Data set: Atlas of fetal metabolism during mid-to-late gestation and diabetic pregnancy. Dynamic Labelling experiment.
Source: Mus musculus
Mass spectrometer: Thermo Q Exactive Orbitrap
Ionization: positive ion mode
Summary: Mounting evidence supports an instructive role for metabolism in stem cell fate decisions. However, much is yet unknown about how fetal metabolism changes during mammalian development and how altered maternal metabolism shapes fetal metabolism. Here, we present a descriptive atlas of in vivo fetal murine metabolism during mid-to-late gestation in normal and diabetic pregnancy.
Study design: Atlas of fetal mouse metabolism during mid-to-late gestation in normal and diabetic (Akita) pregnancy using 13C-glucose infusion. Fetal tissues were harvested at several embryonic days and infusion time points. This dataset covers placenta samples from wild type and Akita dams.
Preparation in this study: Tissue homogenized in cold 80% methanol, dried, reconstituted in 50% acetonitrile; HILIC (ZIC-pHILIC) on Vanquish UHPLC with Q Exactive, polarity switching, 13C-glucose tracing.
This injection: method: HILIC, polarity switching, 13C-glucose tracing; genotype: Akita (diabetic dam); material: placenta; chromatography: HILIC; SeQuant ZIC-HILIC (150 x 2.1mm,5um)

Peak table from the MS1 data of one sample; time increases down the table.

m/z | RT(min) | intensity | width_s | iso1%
709.6460 | 9.51 | 5.6e4 | 17 | 31
993.5034 | 9.51 | 5.6e4 | 17 | -
828.4203 | 9.51 | 5.2e4 | 21 | -
993.3028 | 9.51 | 5.0e4 | 17 | 31
710.5049 | 9.51 | 4.4e4 | 17 | -
144.9271 | 9.51 | 3.8e4 | 61 | -
325.1117 | 9.51 | 3.5e4 | 27 | -
827.7509 | 9.51 | 3.0e4 | 17 | 69
186.9115 | 9.51 | 2.5e4 | 68 | -
621.0656 | 9.51 | 2.4e4 | 17 | -
994.1054 | 9.51 | 2.4e4 | 17 | -
251.0537 | 9.51 | 2.3e4 | 40 | -
649.2163 | 9.51 | 2.1e4 | 24 | 25
993.1025 | 9.51 | 2.1e4 | 17 | -
487.1639 | 9.51 | 1.9e4 | 27 | -
711.1898 | 9.51 | 1.3e4 | 17 | -
226.9037 | 9.51 | 1.1e4 | 51 | -
242.9066 | 9.51 | 1.1e4 | 62 | -
900.2940 | 9.51 | 1.0e4 | 17 | -
705.1818 | 9.51 | 9.0e3 | 20 | -
809.1646 | 9.51 | 7.7e3 | 21 | -
621.9427 | 9.51 | 7.2e3 | 21 | -
236.0806 | 9.51 | 6.4e3 | 88 | -
234.0643 | 9.51 | 6.2e3 | 14 | -
406.2015 | 9.51 | 6.0e3 | 62 | -
163.0596 | 9.51 | 6.0e3 | 17 | -
666.2418 | 9.51 | 4.9e3 | 17 | -
744.0796 | 9.56 | 7.6e4 | 17 | 29
193.0943 | 9.56 | 6.7e4 | 24 | 9
993.7041 | 9.56 | 5.5e4 | 21 | -
304.1604 | 9.56 | 4.7e4 | 17 | -
993.9041 | 9.56 | 4.2e4 | 17 | -
209.0683 | 9.56 | 2.4e4 | 24 | -
621.8179 | 9.56 | 2.1e4 | 24 | -
445.1633 | 9.56 | 1.8e4 | 30 | -
831.7493 | 9.56 | 1.1e4 | 24 | -
274.9094 | 9.56 | 1.1e4 | 21 | -
124.0585 | 9.56 | 6.1e3 | 17 | -
266.9136 | 9.56 | 4.9e3 | 14 | -
252.9451 | 9.62 | 1.5e4 | 14 | -
304.8983 | 9.62 | 7.9e3 | 21 | -
244.9318 | 9.62 | 7.6e3 | 34 | -
186.9998 | 9.68 | 7.2e4 | 17 | -
208.9818 | 9.68 | 4.0e4 | 17 | -
140.9944 | 9.68 | 4.0e4 | 17 | -
230.9635 | 9.68 | 2.9e4 | 17 | -
404.0241 | 9.68 | 1.9e4 | 17 | -
135.0802 | 9.68 | 5.5e3 | 78 | -
260.1961 | 9.74 | 6.1e4 | 20 | -
221.1488 | 9.74 | 5.4e4 | 17 | -
327.0785 | 9.74 | 3.0e4 | 10 | -
238.0373 | 9.74 | 2.3e4 | 10 | -
790.5698 | 9.74 | 1.2e4 | 34 | -
161.1281 | 9.74 | 1.1e4 | 27 | -
701.0836 | 9.74 | 1.0e4 | 16 | -
190.0099 | 9.74 | 9.5e3 | 14 | -
790.8001 | 9.74 | 9.4e3 | 55 | -
856.6160 | 9.74 | 8.1e3 | 44 | -
906.5731 | 9.74 | 7.1e3 | 113 | -
284.8781 | 9.74 | 6.3e3 | 20 | -
169.1332 | 9.74 | 5.7e3 | 41 | -
212.0863 | 9.79 | 8.3e4 | 24 | -
444.0302 | 9.79 | 7.7e4 | 16 | -
308.0900 | 9.79 | 6.7e4 | 20 | 17
136.0213 | 9.79 | 5.3e4 | 685 | -
590.0881 | 9.79 | 5.0e4 | 13 | -
262.0498 | 9.79 | 4.6e4 | 16 | -
194.1172 | 9.79 | 4.5e4 | 108 | -
679.1029 | 9.79 | 4.2e4 | 16 | 25
142.0860 | 9.79 | 4.0e4 | 24 | -
212.0801 | 9.79 | 3.2e4 | 13 | -
777.0696 | 9.79 | 3.0e4 | 13 | -
338.3403 | 9.79 | 3.0e4 | 280 | 30
892.2877 | 9.79 | 2.6e4 | 27 | 33
242.5614 | 9.79 | 2.0e4 | 13 | -
790.7233 | 9.79 | 1.9e4 | 23 | -
122.0811 | 9.79 | 1.6e4 | 873 | -
791.0312 | 9.79 | 1.3e4 | 37 | -
158.0809 | 9.79 | 1.2e4 | 145 | -
222.1120 | 9.79 | 1.1e4 | 142 | -
348.0692 | 9.79 | 1.0e4 | 13 | -
799.0517 | 9.79 | 1.0e4 | 16 | -
466.0117 | 9.79 | 1.0e4 | 13 | -
384.2198 | 9.79 | 1.0e4 | 24 | -
790.8762 | 9.79 | 9.9e3 | 81 | -
153.1019 | 9.79 | 8.7e3 | 24 | -
213.1592 | 9.79 | 8.6e3 | 101 | -
462.1451 | 9.79 | 8.3e3 | 27 | -
176.0915 | 9.79 | 8.1e3 | 16 | -
870.3042 | 9.79 | 7.7e3 | 37 | -
179.0634 | 9.79 | 7.2e3 | 34 | -
191.1274 | 9.79 | 7.2e3 | 883 | -
228.2315 | 9.79 | 7.0e3 | 190 | -
242.1573 | 9.79 | 6.4e3 | 34 | -
179.0481 | 9.79 | 6.4e3 | 13 | -
258.2784 | 9.79 | 6.4e3 | 139 | -
124.1120 | 9.79 | 6.3e3 | 164 | -
314.1782 | 9.79 | 6.2e3 | 27 | -
225.1228 | 9.79 | 5.8e3 | 54 | -
234.1329 | 9.79 | 5.4e3 | 253 | -
755.0878 | 9.85 | 8.7e4 | 16 | 28
711.1244 | 9.85 | 8.4e4 | 13 | 32
130.0497 | 9.85 | 8.2e4 | 16 | -
651.1132 | 9.85 | 6.5e4 | 13 | -
277.1021 | 9.85 | 6.1e4 | 13 | -
213.0938 | 9.85 | 5.3e4 | 16 | -
315.0787 | 9.85 | 4.9e4 | 20 | -
70.5704 | 9.85 | 4.6e4 | 13 | -
259.0917 | 9.85 | 4.4e4 | 13 | -
275.5666 | 9.85 | 4.1e4 | 13 | -
159.1125 | 9.85 | 4.0e4 | 20 | -
313.0632 | 9.85 | 3.8e4 | 13 | -
190.1070 | 9.85 | 3.4e4 | 164 | -
484.2750 | 9.85 | 3.1e4 | 13 | -
790.6455 | 9.85 | 3.0e4 | 13 | -
824.2434 | 9.85 | 2.9e4 | 13 | -
134.0446 | 9.85 | 2.8e4 | 17 | -
853.0567 | 9.85 | 2.5e4 | 13 | -
168.0685 | 9.85 | 2.5e4 | 24 | -
228.1951 | 9.85 | 2.5e4 | 27 | -
875.0365 | 9.85 | 2.0e4 | 13 | -
112.1081 | 9.85 | 1.9e4 | 146 | -
154.0859 | 9.85 | 1.8e4 | 24 | -
293.0970 | 9.85 | 1.7e4 | 13 | -
84.0448 | 9.85 | 1.6e4 | 20 | -
856.5341 | 9.85 | 1.5e4 | 20 | -
196.0801 | 9.85 | 1.3e4 | 20 | -
790.4137 | 9.85 | 1.2e4 | 34 | -
172.0963 | 9.85 | 1.2e4 | 171 | -
147.0800 | 9.85 | 1.2e4 | 119 | -
423.1817 | 9.85 | 1.1e4 | 13 | -
290.2678 | 9.85 | 9.8e3 | 626 | -
228.1227 | 9.85 | 9.0e3 | 24 | -
906.3927 | 9.85 | 8.8e3 | 20 | -
234.1845 | 9.85 | 8.5e3 | 34 | -
157.0968 | 9.85 | 8.0e3 | 288 | -
119.0854 | 9.85 | 7.7e3 | 291 | -
227.2002 | 9.85 | 7.3e3 | 27 | -
240.1700 | 9.85 | 6.8e3 | 27 | -
283.1742 | 9.85 | 6.5e3 | 61 | -
238.1792 | 9.85 | 6.4e3 | 71 | -
401.2462 | 9.85 | 6.1e3 | 30 | -
280.0956 | 9.85 | 5.7e3 | 516 | -
206.0889 | 9.85 | 5.3e3 | 89 | -
138.0911 | 9.85 | 5.2e3 | 57 | -
190.0494 | 9.90 | 5.2e4 | 897 | -
262.8870 | 9.90 | 4.8e4 | 20 | -
278.5716 | 9.90 | 4.5e4 | 13 | -
846.3059 | 9.90 | 4.0e4 | 20 | 33
400.1440 | 9.90 | 3.8e4 | 17 | -
829.2797 | 9.90 | 2.8e4 | 20 | 40
562.1959 | 9.90 | 2.2e4 | 13 | -
664.1350 | 9.90 | 1.3e4 | 14 | -
354.0250 | 9.90 | 1.2e4 | 17 | -
856.3657 | 9.90 | 9.3e3 | 71 | 120
790.9534 | 9.90 | 9.1e3 | 58 | -
226.1067 | 9.90 | 7.8e3 | 81 | -
220.1323 | 9.90 | 6.2e3 | 540 | -
173.1363 | 9.90 | 5.5e3 | 122 | -
355.0177 | 9.95 | 5.6e4 | 17 | -
263.0865 | 9.95 | 4.8e4 | 14 | -
284.8690 | 9.95 | 3.5e4 | 17 | -
851.2608 | 9.95 | 3.0e4 | 23 | 35
204.9126 | 9.95 | 2.6e4 | 27 | -
180.8941 | 9.95 | 2.2e4 | 27 | -
270.8837 | 9.95 | 7.6e3 | 20 | -
130.1225 | 10.02 | 7.4e3 | 41 | -
114.1277 | 10.02 | 5.1e3 | 51 | -
386.2301 | 10.02 | 4.8e3 | 14 | -
145.0968 | 10.02 | 3.5e3 | 160 | -
164.9296 | 10.07 | 5.5e4 | 38 | -
249.0708 | 10.07 | 7.8e3 | 14 | -
266.8959 | 10.07 | 5.2e3 | 167 | -
284.0423 | 10.07 | 4.9e3 | 13 | -
246.9210 | 10.07 | 4.6e3 | 173 | -
120.9660 | 10.07 | 3.5e3 | 35 | -
142.9478 | 10.13 | 3.3e4 | 157 | -
186.9115 | 10.13 | 2.3e4 | 38 | -
226.9037 | 10.13 | 1.3e4 | 31 | -
242.9065 | 10.13 | 1.0e4 | 38 | -
185.9899 | 10.13 | 7.7e3 | 38 | -
180.9035 | 10.13 | 5.9e3 | 44 | -
207.9716 | 10.13 | 5.6e3 | 31 | -
227.1147 | 10.18 | 1.5e4 | 21 | -
338.0290 | 10.18 | 1.0e4 | 14 | -
124.9374 | 10.18 | 6.4e3 | 38 | -
300.8838 | 10.18 | 4.2e3 | 28 | -
202.8853 | 10.18 | 3.9e3 | 28 | -
184.9195 | 10.18 | 3.7e3 | 13 | -
346.8794 | 10.18 | 3.6e3 | 24 | -
146.9252 | 10.18 | 3.5e3 | 31 | -
303.9020 | 10.18 | 3.1e3 | 28 | -
193.0943 | 10.24 | 6.2e4 | 75 | -
259.0205 | 10.24 | 5.5e3 | 14 | -
628.0640 | 10.30 | 6.8e4 | 18 | 20
650.0458 | 10.30 | 3.5e4 | 18 | -
309.1644 | 10.30 | 3.0e4 | 64 | -
672.0277 | 10.30 | 1.9e4 | 14 | -
209.0682 | 10.30 | 1.8e4 | 69 | -
612.1023 | 10.30 | 1.7e4 | 14 | -
